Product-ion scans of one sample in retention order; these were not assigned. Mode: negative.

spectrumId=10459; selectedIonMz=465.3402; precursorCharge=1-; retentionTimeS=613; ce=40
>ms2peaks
* 87.027 | 4
* 90.933 | 5
* 130.897 | 4
* 192.929 | 4
* 210.109 | 5
* 300.969 | 13
* 301.012 | 19
* 337.187 | 12
* 355.127 | 5
* 397.339 | 12
* 465.341 | 100

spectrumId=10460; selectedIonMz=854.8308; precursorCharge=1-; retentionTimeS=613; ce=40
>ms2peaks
* 237.108 | 13
* 300.977 | 100
* 301.020 | 33
* 712.157 | 40

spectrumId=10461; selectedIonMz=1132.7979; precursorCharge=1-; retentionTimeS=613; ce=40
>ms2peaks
* 259.258 | 21
* 300.978 | 100
* 301.034 | 36
* 462.519 | 25
* 536.292 | 26
* 547.531 | 22
* 587.115 | 26
* 937.625 | 29
* 1003.367 | 32

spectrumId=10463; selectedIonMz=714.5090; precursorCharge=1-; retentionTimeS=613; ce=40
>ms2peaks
* 78.958 | 27
* 96.969 | 3
* 152.995 | 36
* 255.202 | 3
* 255.233 | 100
* 279.234 | 3
* 300.972 | 6
* 301.016 | 3
* 433.413 | 1
* 444.184 | 1
* 458.271 | 3
* 537.016 | 2
* 710.331 | 3
* 714.508 | 45

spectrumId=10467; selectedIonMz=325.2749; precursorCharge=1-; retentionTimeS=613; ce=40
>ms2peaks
* 59.013 | 11
* 67.031 | 3
* 183.014 | 13
* 264.993 | 8
* 279.240 | 4
* 281.290 | 9
* 284.998 | 4
* 300.973 | 19
* 301.016 | 10
* 305.008 | 4
* 325.275 | 100

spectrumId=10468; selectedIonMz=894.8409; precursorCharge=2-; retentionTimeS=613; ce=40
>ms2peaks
* 174.433 | 8
* 198.615 | 8
* 214.665 | 100
* 231.519 | 8
* 300.992 | 27
* 409.068 | 7
* 803.679 | 9
* 1180.342 | 8
* 1383.679 | 8

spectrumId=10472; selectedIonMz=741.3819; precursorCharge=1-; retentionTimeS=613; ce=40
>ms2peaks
* 78.958 | 61
* 279.235 | 58
* 280.240 | 78
* 281.249 | 28
* 300.992 | 100
* 488.233 | 26
* 556.009 | 26
* 715.623 | 29

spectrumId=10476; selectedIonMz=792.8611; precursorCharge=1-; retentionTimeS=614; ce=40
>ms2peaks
* 64.955 | 7
* 81.042 | 5
* 112.985 | 9
* 213.788 | 100
* 300.976 | 19
* 424.440 | 5
* 528.737 | 7

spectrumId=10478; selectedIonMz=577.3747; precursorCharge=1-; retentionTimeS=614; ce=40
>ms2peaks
* 78.958 | 9
* 133.030 | 4
* 146.962 | 3
* 152.995 | 25
* 158.005 | 2
* 160.017 | 2
* 174.957 | 4
* 175.042 | 8
* 227.034 | 3
* 281.248 | 82
* 297.244 | 13
* 300.998 | 4
* 304.917 | 4
* 509.288 | 100

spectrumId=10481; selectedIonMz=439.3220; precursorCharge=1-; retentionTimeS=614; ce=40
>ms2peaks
* 90.948 | 4
* 112.977 | 4
* 112.986 | 13
* 124.991 | 4
* 159.930 | 3
* 160.027 | 4
* 176.920 | 4
* 188.992 | 5
* 214.949 | 5
* 216.230 | 40
* 220.968 | 5
* 238.111 | 4
* 300.996 | 11
* 439.325 | 100

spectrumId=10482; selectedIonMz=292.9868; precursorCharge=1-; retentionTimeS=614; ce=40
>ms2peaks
* 89.023 | 80
* 96.959 | 100
* 112.985 | 8
* 157.011 | 61
* 178.113 | 6
* 233.006 | 7
* 236.107 | 6
* 252.991 | 9
* 260.741 | 6
* 272.998 | 15
* 292.987 | 14

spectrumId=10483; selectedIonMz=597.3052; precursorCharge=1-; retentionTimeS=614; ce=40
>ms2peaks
* 78.959 | 28
* 152.997 | 32
* 213.262 | 16
* 241.012 | 16
* 281.252 | 39
* 300.979 | 30
* 301.029 | 9
* 321.670 | 10
* 463.424 | 11
* 597.306 | 100

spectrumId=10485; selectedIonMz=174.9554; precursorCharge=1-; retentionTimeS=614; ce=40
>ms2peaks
* 118.965 | 31
* 132.981 | 1
* 146.933 | 1
* 146.960 | 100
* 146.995 | 1
* 160.976 | 6
* 174.955 | 17

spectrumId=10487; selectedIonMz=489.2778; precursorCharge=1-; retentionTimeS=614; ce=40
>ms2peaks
* 148.956 | 1
* 267.079 | 5
* 268.088 | 1
* 283.040 | 1
* 283.059 | 2
* 283.077 | 3
* 283.111 | 100
* 300.076 | 2
* 300.984 | 1
* 489.278 | 7

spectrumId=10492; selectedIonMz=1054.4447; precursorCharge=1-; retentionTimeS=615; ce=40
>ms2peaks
* 213.819 | 100
* 213.846 | 75
* 255.236 | 11
* 262.733 | 11
* 300.967 | 18
* 301.009 | 33
* 341.162 | 11
* 500.555 | 12
* 815.127 | 15

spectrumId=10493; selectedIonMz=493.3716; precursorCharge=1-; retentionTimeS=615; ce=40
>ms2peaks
* 112.985 | 11
* 113.918 | 5
* 160.041 | 6
* 164.919 | 6
* 283.268 | 6
* 301.000 | 17
* 337.187 | 8
* 351.203 | 7
* 365.217 | 8
* 473.012 | 6
* 493.372 | 100

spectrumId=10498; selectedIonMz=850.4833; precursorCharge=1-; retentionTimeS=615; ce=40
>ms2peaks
* 159.955 | 9
* 215.013 | 100
* 219.959 | 9
* 255.236 | 12
* 294.134 | 10
* 301.007 | 16
* 714.516 | 10

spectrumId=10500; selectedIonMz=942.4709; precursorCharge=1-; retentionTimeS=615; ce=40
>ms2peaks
* 103.902 | 13
* 113.958 | 17
* 279.236 | 25
* 301.002 | 100
* 515.013 | 14
* 706.682 | 14
* 710.037 | 31
* 738.515 | 19

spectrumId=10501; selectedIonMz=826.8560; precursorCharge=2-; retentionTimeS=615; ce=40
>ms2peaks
* 168.042 | 4
* 277.217 | 4
* 279.197 | 3
* 279.233 | 100
* 279.269 | 3
* 281.247 | 7
* 299.019 | 2
* 300.982 | 13
* 513.031 | 2
* 535.101 | 1
* 710.278 | 3
* 710.400 | 3
* 766.541 | 93
* 1344.935 | 2

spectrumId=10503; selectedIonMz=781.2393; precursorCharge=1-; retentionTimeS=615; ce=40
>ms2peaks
* 172.158 | 16
* 300.977 | 100
* 696.882 | 18
* 709.996 | 33
* 710.132 | 32

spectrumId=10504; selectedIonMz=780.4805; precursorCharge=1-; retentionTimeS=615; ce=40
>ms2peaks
* 81.897 | 28
* 161.022 | 25
* 206.882 | 26
* 300.975 | 100
* 301.017 | 54
* 305.176 | 24
* 310.115 | 28
* 372.937 | 26

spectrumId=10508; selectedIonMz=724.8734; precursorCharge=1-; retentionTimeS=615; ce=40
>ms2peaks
* 71.105 | 8
* 73.025 | 7
* 112.984 | 34
* 180.973 | 11
* 214.174 | 100
* 214.199 | 10
* 300.973 | 17
* 316.953 | 25
* 334.180 | 7
* 398.292 | 7
* 488.879 | 7
* 518.469 | 8
* 554.558 | 8

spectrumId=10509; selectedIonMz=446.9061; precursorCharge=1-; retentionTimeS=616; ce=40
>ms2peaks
* 78.959 | 2
* 118.966 | 3
* 146.960 | 41
* 158.818 | 2
* 160.978 | 1
* 174.930 | 2
* 174.955 | 100
* 186.940 | 1
* 225.011 | 3
* 242.917 | 2
* 242.943 | 39
* 300.969 | 5
* 301.012 | 5
* 310.935 | 4

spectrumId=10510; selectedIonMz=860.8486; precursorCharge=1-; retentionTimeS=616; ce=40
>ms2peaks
* 78.958 | 67
* 96.969 | 22
* 152.996 | 23
* 162.131 | 9
* 215.962 | 100
* 241.015 | 28
* 279.237 | 30
* 280.237 | 18
* 281.254 | 25
* 282.256 | 17
* 300.977 | 21
* 507.679 | 10

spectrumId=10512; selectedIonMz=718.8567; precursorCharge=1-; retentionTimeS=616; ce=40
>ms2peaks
* 65.932 | 9
* 69.011 | 9
* 78.959 | 9
* 137.917 | 10
* 146.960 | 12
* 206.066 | 10
* 255.236 | 16
* 300.987 | 100
* 505.040 | 12
* 571.053 | 11
* 626.054 | 11
* 710.942 | 31

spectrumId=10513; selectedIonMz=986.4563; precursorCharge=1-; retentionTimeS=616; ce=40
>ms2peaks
* 72.990 | 10
* 87.915 | 10
* 135.019 | 11
* 165.087 | 10
* 301.000 | 100
* 347.384 | 12
* 440.081 | 11
* 711.196 | 32
* 714.523 | 22

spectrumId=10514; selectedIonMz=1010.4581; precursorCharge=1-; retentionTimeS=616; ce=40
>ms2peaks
* 85.017 | 7
* 213.985 | 20
* 214.009 | 100
* 279.238 | 10
* 300.982 | 37
* 410.401 | 7
* 708.701 | 9
* 968.865 | 8

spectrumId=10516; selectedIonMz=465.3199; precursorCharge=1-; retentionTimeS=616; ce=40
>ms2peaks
* 90.933 | 6
* 129.084 | 6
* 192.931 | 8
* 207.896 | 5
* 213.943 | 6
* 213.980 | 6
* 214.020 | 36
* 214.054 | 9
* 214.193 | 6
* 226.136 | 8
* 300.996 | 16
* 325.806 | 6
* 333.320 | 10
* 397.332 | 100

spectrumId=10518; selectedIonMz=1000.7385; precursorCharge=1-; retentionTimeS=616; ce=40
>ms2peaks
* 72.095 | 2
* 78.958 | 15
* 79.045 | 2
* 152.996 | 5
* 279.233 | 100
* 300.978 | 12
* 378.407 | 3
* 397.455 | 3
* 802.836 | 3
* 1000.738 | 63

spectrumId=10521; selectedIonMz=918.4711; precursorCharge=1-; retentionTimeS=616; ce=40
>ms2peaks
* 214.088 | 100
* 214.113 | 12
* 255.236 | 8
* 301.004 | 23

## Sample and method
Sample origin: Triticum aestivum
MS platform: Thermo Q Exactive HF-X Orbitrap
Study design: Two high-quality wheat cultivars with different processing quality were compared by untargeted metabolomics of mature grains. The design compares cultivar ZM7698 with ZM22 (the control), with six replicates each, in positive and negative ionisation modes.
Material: grain
Extract: 80% methanol
Method: negative polarity, C18
Strain: Zhengmai 7698
Sample: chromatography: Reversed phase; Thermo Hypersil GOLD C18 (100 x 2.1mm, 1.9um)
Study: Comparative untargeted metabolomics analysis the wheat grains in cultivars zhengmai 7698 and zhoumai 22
